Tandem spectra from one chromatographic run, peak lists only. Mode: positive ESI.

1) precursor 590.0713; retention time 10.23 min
ProductMz & I(rel) \\
590.0688 & 100 \\
174.0751 & 7 \\
563.3741 & 5 \\
505.3376 & 4 \\
232.1172 & 4 \\
249.0656 & 4 \\
155.0803 & 3 \\
389.2549 & 3 \\
117.0935 & 3 \\
209.0330 & 3 \\
305.0938 & 3 \\
447.2933 & 3 \\
204.0870 & 2 \\
203.0946 & 2 \\
365.1454 & 2 \\
313.2069 & 2 \\
262.1354 & 2 \\
175.1350 & 2 \\
233.1112 & 2 \\
251.0650 & 2 \\

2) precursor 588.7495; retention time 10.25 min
ProductMz & I(rel) \\
203.0941 & 100 \\
174.0768 & 94 \\
558.0153 & 93 \\
232.1163 & 77 \\
155.0781 & 64 \\
261.1432 & 62 \\
175.0730 & 54 \\
117.0940 & 52 \\
447.2896 & 48 \\
505.3301 & 48 \\
389.2536 & 48 \\
586.0479 & 46 \\
365.1561 & 45 \\
380.2470 & 45 \\
496.3369 & 42 \\
175.1338 & 41 \\
209.0376 & 40 \\
563.3708 & 39 \\
539.2748 & 39 \\
467.3063 & 38 \\
438.2886 & 34 \\
476.0047 & 34 \\
409.2772 & 34 \\
337.1064 & 33 \\

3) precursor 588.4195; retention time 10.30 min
ProductMz & I(rel) \\
447.2947 & 100 \\
558.0139 & 82 \\
233.1157 & 69 \\
174.0731 & 69 \\
203.0948 & 63 \\
155.0804 & 57 \\
175.1340 & 53 \\
232.1129 & 52 \\
365.1453 & 52 \\
389.2468 & 45 \\
448.2975 & 44 \\
262.1325 & 43 \\
117.0912 & 42 \\

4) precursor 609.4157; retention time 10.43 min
ProductMz & I(rel) \\
609.4159 & 100 \\
389.2519 & 5 \\
447.2954 & 5 \\
438.2954 & 5 \\
505.3382 & 4 \\
117.0914 & 4 \\
174.0739 & 3 \\
409.2736 & 3 \\
351.2291 & 3 \\
232.1144 & 3 \\
371.2427 & 3 \\
563.3801 & 2 \\
481.2291 & 2 \\
496.3336 & 2 \\
467.3047 & 2 \\
175.1343 & 2 \\
203.0917 & 2 \\
313.1989 & 2 \\
448.3069 & 2 \\
496.8520 & 2 \\
437.7820 & 2 \\
262.1364 & 2 \\
409.7731 & 2 \\
467.8169 & 2 \\
233.1120 & 2 \\
290.1581 & 2 \\
380.2477 & 2 \\
249.0589 & 1 \\
337.1056 & 1 \\
525.8546 & 1 \\
539.2762 & 1 \\

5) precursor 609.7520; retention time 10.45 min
ProductMz & I(rel) \\
609.7524 & 100 \\
389.2529 & 5 \\
505.3359 & 5 \\
447.2946 & 4 \\
174.0732 & 3 \\
563.3764 & 3 \\
175.1343 & 3 \\
351.2290 & 3 \\
313.2014 & 3 \\
117.0913 & 3 \\
409.2678 & 2 \\
467.3120 & 2 \\
496.3308 & 2 \\
249.0650 & 2 \\
203.0953 & 2 \\
331.2154 & 2 \\
233.1148 & 2 \\
438.2828 & 2 \\
204.0941 & 2 \\
261.1330 & 2 \\
273.1886 & 2 \\
99.0835 & 2 \\
371.2445 & 2 \\
487.3319 & 2 \\
409.7669 & 2 \\
564.4009 & 2 \\
87.0466 & 2 \\
157.1022 & 1 \\
155.0799 & 1 \\
307.1040 & 1 \\
380.7498 & 1 \\
175.0724 & 1 \\
381.2462 & 1 \\

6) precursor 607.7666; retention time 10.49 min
ProductMz & I(rel) \\
447.2929 & 100 \\
203.0937 & 85 \\
505.3327 & 81 \\
389.2579 & 72 \\
174.0737 & 69 \\
409.2686 & 68 \\
261.1349 & 59 \\
117.0920 & 57 \\
232.1162 & 53 \\
175.0722 & 49 \\
115.0738 & 49 \\
313.2025 & 49 \\
371.2444 & 48 \\
467.3109 & 47 \\
380.2491 & 44 \\
331.2069 & 43 \\
155.0798 & 37 \\
605.4242 & 33 \\
563.3834 & 33 \\
175.1318 & 32 \\
380.7552 & 32 \\
603.4188 & 31 \\
525.3636 & 30 \\
233.1113 & 30 \\
554.8829 & 27 \\
448.3020 & 26 \\
539.2692 & 24 \\
516.8494 & 23 \\
365.1387 & 23 \\

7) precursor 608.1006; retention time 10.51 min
ProductMz & I(rel) \\
505.3349 & 100 \\
313.2004 & 82 \\
389.2518 & 69 \\
117.0921 & 67 \\
563.3785 & 64 \\
447.2982 & 60 \\
409.2705 & 59 \\
232.1163 & 57 \\
233.1136 & 55 \\
155.0773 & 53 \\
174.0707 & 51 \\
351.2251 & 50 \\
261.1381 & 50 \\
203.0933 & 47 \\
175.0707 & 43 \\
564.3796 & 43 \\
186.1266 & 42 \\
233.1758 & 39 \\
247.0482 & 38 \\
605.4196 & 36 \\
331.2128 & 35 \\
467.3181 & 33 \\
175.1336 & 32 \\
506.3390 & 32 \\
157.1056 & 30 \\
371.2437 & 29 \\
365.1405 & 28 \\
525.3595 & 27 \\
251.0584 & 27 \\

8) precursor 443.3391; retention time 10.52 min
ProductMz & I(rel) \\
443.3370 & 100 \\
389.1718 & 8 \\
441.3155 & 7 \\
315.1001 & 5 \\
259.0274 & 4 \\
105.0341 & 4 \\

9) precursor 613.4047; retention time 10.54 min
ProductMz & I(rel) \\
610.0851 & 100 \\
610.4187 & 71 \\
609.7463 & 64 \\
610.7533 & 23 \\
609.4206 & 12 \\
481.2292 & 10 \\
289.1036 & 9 \\
423.1902 & 9 \\
365.1495 & 8 \\
447.2919 & 7 \\
249.0634 & 7 \\
610.3450 & 7 \\
261.1365 & 6 \\
305.0932 & 6 \\
505.3427 & 6 \\
251.0508 & 6 \\
425.1845 & 6 \\
347.1318 & 6 \\
389.2595 & 6 \\

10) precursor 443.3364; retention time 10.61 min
ProductMz & I(rel) \\
443.3353 & 100 \\
389.1732 & 12 \\
179.0686 & 8 \\
441.3250 & 6 \\
315.0967 & 5 \\
95.0861 & 4 \\

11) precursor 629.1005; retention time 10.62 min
ProductMz & I(rel) \\
629.0983 & 100 \\
438.2914 & 6 \\
621.4149 & 5 \\
447.2921 & 5 \\
389.2523 & 5 \\
351.2276 & 5 \\
505.3433 & 5 \\
409.2668 & 4 \\
186.1250 & 4 \\
467.3133 & 4 \\
203.0929 & 4 \\
233.1759 & 4 \\
563.3777 & 3 \\
342.2190 & 3 \\
525.8528 & 3 \\
564.3760 & 3 \\
448.2959 & 3 \\
506.3289 & 3 \\
157.1071 & 2 \\
313.1997 & 2 \\
496.3286 & 2 \\
380.2452 & 2 \\
503.3276 & 2 \\

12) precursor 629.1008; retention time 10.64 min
ProductMz & I(rel) \\
629.0991 & 100 \\
447.2920 & 8 \\
389.2560 & 7 \\
409.2686 & 6 \\
563.3746 & 6 \\
117.0909 & 5 \\
496.3391 & 5 \\
505.3352 & 5 \\
621.4208 & 4 \\
622.4222 & 4 \\
438.2936 & 4 \\
467.3112 & 3 \\
564.3834 & 3 \\
380.2482 & 3 \\
209.0340 & 3 \\
203.0966 & 3 \\
619.4034 & 2 \\
232.1162 & 2 \\
371.2389 & 2 \\
409.7756 & 2 \\
175.0694 & 2 \\
99.0793 & 2 \\
342.2220 & 2 \\
313.1883 & 2 \\
174.0746 & 2 \\
261.1319 & 2 \\
331.2118 & 2 \\
507.3403 & 2 \\
233.1166 & 2 \\
506.3330 & 2 \\
247.0510 & 2 \\
439.2898 & 2 \\
467.8124 & 2 \\

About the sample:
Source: Homo sapiens
Acquired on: maXis
Study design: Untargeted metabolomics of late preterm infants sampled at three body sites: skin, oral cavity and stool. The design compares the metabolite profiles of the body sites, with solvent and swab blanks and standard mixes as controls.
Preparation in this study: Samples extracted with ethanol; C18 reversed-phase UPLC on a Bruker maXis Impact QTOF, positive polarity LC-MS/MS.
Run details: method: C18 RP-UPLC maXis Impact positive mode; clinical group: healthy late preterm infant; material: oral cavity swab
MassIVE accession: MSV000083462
